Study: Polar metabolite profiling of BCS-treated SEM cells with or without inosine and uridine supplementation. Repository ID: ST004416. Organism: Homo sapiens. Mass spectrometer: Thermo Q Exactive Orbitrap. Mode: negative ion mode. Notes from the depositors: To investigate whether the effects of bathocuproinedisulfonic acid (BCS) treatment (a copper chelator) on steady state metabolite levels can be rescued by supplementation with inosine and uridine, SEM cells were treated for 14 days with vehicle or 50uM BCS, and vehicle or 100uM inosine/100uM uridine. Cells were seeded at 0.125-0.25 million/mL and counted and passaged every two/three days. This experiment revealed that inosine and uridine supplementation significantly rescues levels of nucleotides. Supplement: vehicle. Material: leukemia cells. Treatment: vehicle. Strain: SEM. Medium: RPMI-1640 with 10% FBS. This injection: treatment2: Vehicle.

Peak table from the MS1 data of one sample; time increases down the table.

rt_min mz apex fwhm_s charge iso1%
9.78 394.031 1.3e6 14 - -
9.78 348.026 1.1e6 16 - -
9.78 350.041 1.1e6 13 - -
9.78 305.032 4.2e5 15 1 17
9.78 274.025 2.4e5 10 - -
9.78 321.027 2.2e5 16 - -
9.78 397.080 2.0e5 12 - -
9.78 157.015 1.9e5 8 - -
9.78 387.042 1.5e5 17 - -
9.78 578.960 1.4e5 30 - -
9.78 364.057 1.1e5 8 - -
9.78 215.033 1.1e5 14 - -
9.78 407.063 1.1e5 29 - -
9.78 347.003 9.3e4 6 - -
9.78 231.015 8.8e4 20 - -
9.78 156.003 8.1e4 21 - -
9.78 365.018 7.1e4 15 - -
9.80 161.047 1.2e6 16 1 8
9.80 96.970 1.2e6 90 - -
9.80 309.046 3.0e5 19 - -
9.80 131.036 2.8e5 15 - -
9.80 125.026 2.5e5 23 - -
9.80 318.036 1.5e5 12 - -
9.80 304.037 1.4e5 17 - -
9.80 315.016 1.4e5 13 - -
9.80 281.051 1.3e5 23 - -
9.80 133.057 1.2e5 9 - -
9.80 451.053 1.2e5 15 - -
9.80 349.058 9.7e4 12 - -
9.80 221.067 9.5e4 13 - -
9.80 119.018 9.1e4 7 - -
9.80 410.102 7.7e4 14 - -
9.80 143.036 7.3e4 10 - -
9.82 279.072 2.3e5 15 - -
9.82 198.987 2.0e5 17 - -
9.82 175.088 1.4e5 8 - -
9.82 465.069 1.3e5 22 - -
9.82 273.073 1.2e5 13 - -
9.82 174.965 1.1e5 21 - -
9.82 445.052 9.1e4 13 - -
9.82 349.041 9.1e4 19 - -
9.82 132.975 8.6e4 7 - -
9.82 381.030 7.9e4 6 - -
9.82 333.044 7.3e4 14 - -
9.82 307.007 6.5e4 7 - -
9.82 182.994 6.4e4 7 - -
9.82 527.069 6.4e4 8 - -
9.82 308.991 6.4e4 7 - -
9.84 395.063 2.4e5 17 - -
9.84 373.022 2.1e5 13 - -
9.84 463.072 1.5e5 19 - -
9.84 579.102 1.5e5 10 - -
9.84 364.005 1.3e5 15 - -
9.84 437.074 1.3e5 20 - -
9.84 507.043 1.1e5 9 - -
9.84 189.005 8.8e4 20 - -
9.84 491.048 7.9e4 13 - -
9.84 142.016 7.4e4 12 - -
9.86 168.992 7.3e5 13 - -
9.86 467.085 2.8e5 26 - -
9.86 239.078 2.7e5 16 - -
9.86 259.046 1.7e5 44 - -
9.86 177.041 1.5e5 24 - -
9.86 463.053 1.1e5 26 - -
9.86 219.176 8.8e4 8 - -
9.86 241.036 8.3e4 7 - -
9.86 381.104 7.8e4 7 - -
9.86 228.052 7.4e4 14 - -
9.86 301.020 6.4e4 7 - -
9.88 321.046 1.2e6 15 1 13
9.88 303.036 7.6e5 17 - -
9.88 155.000 6.0e5 24 - -
9.88 539.069 3.0e5 15 - -
9.88 461.057 2.9e5 10 - -
9.88 381.068 2.8e5 16 - -
9.88 521.059 2.8e5 13 1 25
9.88 201.039 2.4e5 14 - -
9.88 297.883 2.2e5 35 - -
9.88 359.006 1.9e5 7 - -
9.88 157.015 1.6e5 7 - -
9.88 307.031 1.4e5 13 - -
9.88 229.036 1.4e5 34 - -
9.88 223.025 6.9e4 6 - -
9.90 295.885 3.0e5 35 - -
9.90 481.064 2.4e5 15 - -
9.90 388.020 1.7e5 16 - -
9.90 458.902 1.5e5 24 - -
9.90 391.088 1.1e5 13 - -
9.90 466.088 1.0e5 8 - -
9.90 115.041 1.0e5 14 - -
9.90 361.040 7.3e4 5 - -
9.91 323.062 1.3e6 36 1 13
9.91 389.017 6.3e5 9 - -
9.91 537.053 4.4e5 10 - -
9.91 427.042 2.1e5 9 - -
9.91 493.064 1.7e5 33 - -
9.91 178.993 1.5e5 33 - -
9.91 509.059 1.1e5 19 - -
9.91 213.041 1.0e5 9 - -
9.91 286.919 6.5e4 8 - -
9.93 174.014 3.0e5 27 - -
9.93 409.031 2.7e5 8 - -
9.93 536.057 1.9e5 8 - -
9.93 129.032 1.3e5 43 - -
9.95 480.982 2.8e5 12 - -
9.95 465.088 9.1e4 9 - -
9.95 233.155 6.7e4 12 - -
9.97 200.987 1.4e5 13 - -
9.97 248.973 1.2e5 21 - -
9.97 197.010 1.1e5 13 - -
9.97 288.975 7.6e4 8 - -
9.99 134.989 8.0e5 6 - -
9.99 249.062 2.5e5 13 - -
9.99 531.083 2.4e5 14 - -
9.99 100.986 1.8e5 28 - -
9.99 195.031 8.6e4 12 - -
10.01 72.993 6.7e5 6 - -
10.01 217.036 5.9e5 21 - -
10.01 121.031 1.8e5 83 - -
10.01 91.022 1.4e5 30 - -
10.01 284.268 1.0e5 39 - -
10.03 459.000 7.5e5 16 - -
10.03 438.022 5.6e5 15 1 34
10.03 135.020 4.8e5 12 - -
10.03 452.992 3.3e5 23 - -
10.03 247.046 2.6e5 14 - -
10.05 422.992 1.5e6 33 - -
10.05 207.005 7.6e5 9 - -
10.05 273.025 4.2e5 20 - -
10.05 422.967 1.9e5 13 - -
10.07 423.060 6.3e5 21 - -
10.07 71.014 5.0e5 7 - -
10.07 422.798 3.0e5 22 - -
10.07 218.024 2.5e5 16 - -
10.07 172.987 1.4e5 13 - -
10.09 279.052 1.2e6 40 - -
10.09 647.005 1.2e6 10 1 24
10.09 438.982 1.1e6 14 1 24
10.09 423.046 1.1e6 22 - -
10.09 72.993 9.3e5 6 - -
10.09 261.025 5.2e5 12 - -
10.09 423.069 2.9e5 24 - -
10.09 78.959 2.9e5 5 - -
10.09 795.055 2.7e5 15 - -
10.09 88.986 2.5e5 40 - -
10.09 477.069 2.4e5 22 - -
10.09 713.504 2.3e5 20 - -
10.09 139.024 1.7e5 7 - -
10.09 332.062 1.7e5 15 - -
10.09 199.171 1.6e5 22 - -
10.09 453.994 1.2e5 13 - -
10.11 306.051 3.7e5 16 - -
10.11 96.977 1.8e5 12 - -
10.11 74.001 1.5e5 22 - -
10.11 114.057 1.5e5 12 - -
10.11 86.001 1.4e5 23 - -
10.13 534.969 9.4e5 15 1 44
10.13 207.006 7.5e5 17 - -
10.13 311.062 3.9e5 23 - -
10.13 422.789 3.8e5 22 - -
10.13 135.043 3.7e5 20 - -
10.13 278.056 2.7e5 23 - -
10.13 207.035 1.3e5 6 - -
10.15 135.074 1.4e6 12 - -
10.15 157.013 1.1e6 33 - -
10.15 134.991 7.8e5 14 - -
10.15 207.007 7.7e5 6 - -
10.15 135.021 6.5e5 17 - -
10.15 282.020 6.3e5 15 - -
10.15 423.255 4.7e5 14 - -
10.15 195.052 4.1e5 20 - -
10.15 135.013 3.2e5 10 - -
10.15 567.053 2.8e5 12 - -
10.15 207.096 2.7e5 17 - -
10.15 587.979 2.5e5 20 - -
10.15 439.053 1.7e5 16 - -
10.15 116.037 1.6e5 15 - -
10.17 307.047 1.1e6 26 - -
10.17 112.989 7.3e5 8 - -
10.17 367.486 6.3e5 17 - -
10.17 135.040 5.8e5 14 - -
10.17 134.049 4.6e5 46 - -
10.17 71.014 4.6e5 15 - -
10.17 105.758 4.4e5 30 - -
10.17 101.003 1.8e5 38 - -
10.17 84.009 1.5e5 10 - -
10.17 153.032 1.4e5 24 - -
10.17 105.509 1.2e5 21 - -
10.17 81.778 1.1e5 15 - -
10.19 402.995 5.4e5 13 - -
10.19 264.474 4.8e5 23 - -
10.19 78.959 4.0e5 8 - -
10.19 310.988 2.9e5 55 - -
10.19 228.984 2.5e5 17 - -
10.19 101.005 2.4e5 30 - -
10.19 757.968 2.4e5 13 - -
10.19 427.028 2.3e5 28 - -
10.19 437.006 2.2e5 24 - -
10.19 289.115 1.5e5 12 - -
10.20 260.993 1.5e6 8 - -
